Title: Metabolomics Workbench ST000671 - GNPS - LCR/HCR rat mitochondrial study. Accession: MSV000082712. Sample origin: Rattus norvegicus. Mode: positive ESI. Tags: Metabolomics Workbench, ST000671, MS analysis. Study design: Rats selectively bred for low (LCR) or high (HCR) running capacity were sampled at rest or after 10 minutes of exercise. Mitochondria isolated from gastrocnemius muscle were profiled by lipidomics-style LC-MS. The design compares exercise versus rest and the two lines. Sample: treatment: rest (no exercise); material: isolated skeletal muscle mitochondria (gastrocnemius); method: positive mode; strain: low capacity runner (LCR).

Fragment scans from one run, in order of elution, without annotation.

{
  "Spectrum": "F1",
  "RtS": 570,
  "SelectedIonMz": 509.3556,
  "m_z": [509.354, 197.079, 91.052],
  "rel": [1000, 57, 26]
}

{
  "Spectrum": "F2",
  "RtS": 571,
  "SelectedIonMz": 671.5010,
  "m_z": [671.510, 197.089],
  "rel": [1000, 40]
}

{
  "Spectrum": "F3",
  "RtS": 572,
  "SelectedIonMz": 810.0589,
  "m_z": [184.075, 185.075, 88.112, 627.743, 626.584, 186.077],
  "rel": [1000, 387, 109, 97, 97, 53]
}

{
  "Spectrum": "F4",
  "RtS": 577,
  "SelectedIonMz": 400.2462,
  "m_z": [383.278, 271.153, 88.113, 121.064, 165.093, 339.932],
  "rel": [1000, 822, 232, 72, 65, 50]
}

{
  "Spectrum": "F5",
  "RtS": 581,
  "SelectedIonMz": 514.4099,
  "m_z": [514.408, 88.112, 454.150, 415.206, 100.111, 413.271, 415.228, 59.064, 512.770, 413.255],
  "rel": [1000, 223, 57, 54, 41, 40, 27, 15, 15, 13]
}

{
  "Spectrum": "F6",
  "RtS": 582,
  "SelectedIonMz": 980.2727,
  "m_z": [980.277, 963.742, 429.086, 281.049, 963.693, 355.073, 341.020, 503.116, 944.795, 415.033],
  "rel": [1000, 199, 110, 102, 83, 76, 54, 46, 41, 39]
}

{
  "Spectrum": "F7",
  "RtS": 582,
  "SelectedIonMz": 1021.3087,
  "m_z": [1021.299, 602.587, 264.266, 620.590, 604.617, 603.597, 356.349, 59.063, 590.601, 252.274],
  "rel": [1000, 515, 258, 200, 113, 113, 62, 48, 48, 42]
}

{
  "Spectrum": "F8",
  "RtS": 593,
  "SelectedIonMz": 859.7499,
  "m_z": [859.750, 674.508, 59.064, 758.554],
  "rel": [1000, 202, 91, 54]
}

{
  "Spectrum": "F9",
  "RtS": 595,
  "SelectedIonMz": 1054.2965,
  "m_z": [1054.290, 355.070, 281.055, 503.106, 429.092, 295.103, 577.133, 221.100, 221.080, 341.027],
  "rel": [1000, 135, 112, 72, 72, 39, 30, 29, 24, 23]
}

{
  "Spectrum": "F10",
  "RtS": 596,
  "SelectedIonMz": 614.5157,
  "m_z": [614.520, 563.334, 281.011, 266.999, 579.366, 100.112, 489.053, 385.224],
  "rel": [1000, 522, 410, 399, 353, 342, 162, 144]
}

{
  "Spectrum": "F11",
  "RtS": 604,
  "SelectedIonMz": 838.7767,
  "m_z": [653.540, 761.506, 838.779, 773.527, 791.552, 779.614, 780.558, 184.072, 773.555, 88.113],
  "rel": [1000, 638, 635, 592, 334, 216, 206, 172, 158, 134]
}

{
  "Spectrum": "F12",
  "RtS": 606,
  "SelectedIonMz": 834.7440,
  "m_z": [834.751, 184.072, 816.790, 576.494, 563.506, 561.483, 815.782, 649.615],
  "rel": [1000, 692, 290, 115, 85, 85, 68, 61]
}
